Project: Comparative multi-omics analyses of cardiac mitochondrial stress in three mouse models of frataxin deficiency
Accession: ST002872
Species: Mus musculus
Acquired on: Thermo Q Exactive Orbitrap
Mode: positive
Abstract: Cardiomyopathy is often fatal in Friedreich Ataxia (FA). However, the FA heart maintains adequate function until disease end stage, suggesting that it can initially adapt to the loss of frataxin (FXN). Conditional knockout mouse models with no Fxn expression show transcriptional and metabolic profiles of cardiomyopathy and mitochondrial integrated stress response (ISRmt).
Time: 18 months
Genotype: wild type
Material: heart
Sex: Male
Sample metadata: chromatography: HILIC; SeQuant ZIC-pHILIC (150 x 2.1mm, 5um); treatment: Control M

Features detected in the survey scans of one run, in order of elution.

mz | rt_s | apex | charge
271.105 | 757 | 3.6e4 | -
464.082 | 757 | 3.6e4 | -
228.123 | 757 | 3.5e4 | -
373.912 | 758 | 1.8e5 | -
196.961 | 758 | 1.4e5 | -
97.028 | 758 | 4.7e4 | -
294.938 | 758 | 4.5e4 | -
409.942 | 758 | 4.4e4 | -
507.919 | 758 | 4.2e4 | -
311.964 | 758 | 4.2e4 | -
459.903 | 758 | 3.7e4 | -
98.984 | 759 | 1.6e5 | -
357.934 | 759 | 1.2e5 | -
123.044 | 759 | 9.9e4 | -
400.901 | 759 | 7.6e4 | -
213.016 | 759 | 6.8e4 | -
392.915 | 759 | 5.6e4 | -
333.086 | 759 | 3.3e4 | -
319.161 | 759 | 3.1e4 | -
605.896 | 759 | 2.9e4 | -
179.049 | 759 | 2.8e4 | -
192.033 | 760 | 3.8e5 | 1
433.887 | 760 | 2.4e5 | -
336.894 | 760 | 2.1e5 | -
414.884 | 760 | 1.9e5 | -
116.011 | 760 | 1.4e5 | -
353.921 | 760 | 8.2e4 | -
146.027 | 760 | 5.7e4 | -
508.003 | 760 | 4.0e4 | -
162.066 | 760 | 3.1e4 | -
136.067 | 760 | 3.0e4 | -
123.060 | 760 | 2.7e4 | -
438.842 | 762 | 3.5e5 | -
146.980 | 762 | 1.5e5 | -
221.021 | 762 | 4.6e4 | -
213.988 | 762 | 3.3e4 | -
242.042 | 762 | 3.1e4 | -
144.982 | 763 | 3.5e5 | -
528.839 | 763 | 7.0e4 | -
206.066 | 763 | 4.2e4 | -
180.087 | 763 | 3.4e4 | -
224.032 | 763 | 3.0e4 | -
263.053 | 764 | 1.2e5 | -
460.824 | 764 | 1.0e5 | -
155.082 | 764 | 8.5e4 | -
148.080 | 764 | 8.0e4 | -
358.876 | 764 | 6.4e4 | -
340.081 | 764 | 3.8e4 | -
161.993 | 764 | 3.4e4 | -
284.011 | 764 | 2.7e4 | -
430.862 | 765 | 2.0e5 | -
109.028 | 765 | 2.0e5 | -
207.005 | 765 | 7.5e4 | -
276.108 | 765 | 7.4e4 | -
260.053 | 765 | 6.9e4 | -
241.155 | 765 | 5.3e4 | -
218.943 | 765 | 5.2e4 | -
414.897 | 765 | 4.5e4 | -
120.966 | 765 | 4.4e4 | -
285.034 | 765 | 3.7e4 | -
626.816 | 765 | 2.8e4 | -
132.073 | 767 | 3.3e4 | -
123.060 | 767 | 2.9e4 | -
416.873 | 768 | 2.3e5 | -
225.016 | 768 | 5.8e4 | -
284.022 | 768 | 5.3e4 | -
140.045 | 768 | 3.3e4 | -
132.081 | 768 | 2.9e4 | -
120.102 | 768 | 2.8e4 | -
332.885 | 768 | 2.8e4 | -
278.064 | 769 | 2.7e5 | -
366.081 | 769 | 4.1e4 | -
402.056 | 769 | 2.8e4 | -
124.053 | 769 | 2.7e4 | -
266.160 | 771 | 3.9e4 | -
262.140 | 772 | 1.9e5 | -
166.050 | 772 | 1.6e5 | -
100.039 | 772 | 5.6e4 | -
127.039 | 772 | 3.0e4 | -
132.082 | 772 | 2.9e4 | -
305.001 | 773 | 6.6e4 | -
436.866 | 773 | 5.4e4 | -
494.938 | 773 | 3.0e4 | -
123.060 | 773 | 2.8e4 | -
550.822 | 773 | 2.8e4 | -
387.128 | 773 | 2.7e4 | -
631.150 | 774 | 8.4e4 | -
402.978 | 774 | 8.0e4 | -
290.146 | 774 | 6.5e4 | -
191.103 | 774 | 3.2e4 | -
436.879 | 774 | 3.1e4 | -
338.902 | 776 | 5.3e4 | -
219.005 | 776 | 4.8e4 | -
269.116 | 776 | 4.2e4 | -
237.016 | 776 | 2.9e4 | -
273.037 | 777 | 6.8e4 | -
221.150 | 777 | 5.7e4 | -
313.030 | 777 | 5.4e4 | -
305.080 | 777 | 3.5e4 | -
559.159 | 777 | 2.8e4 | -
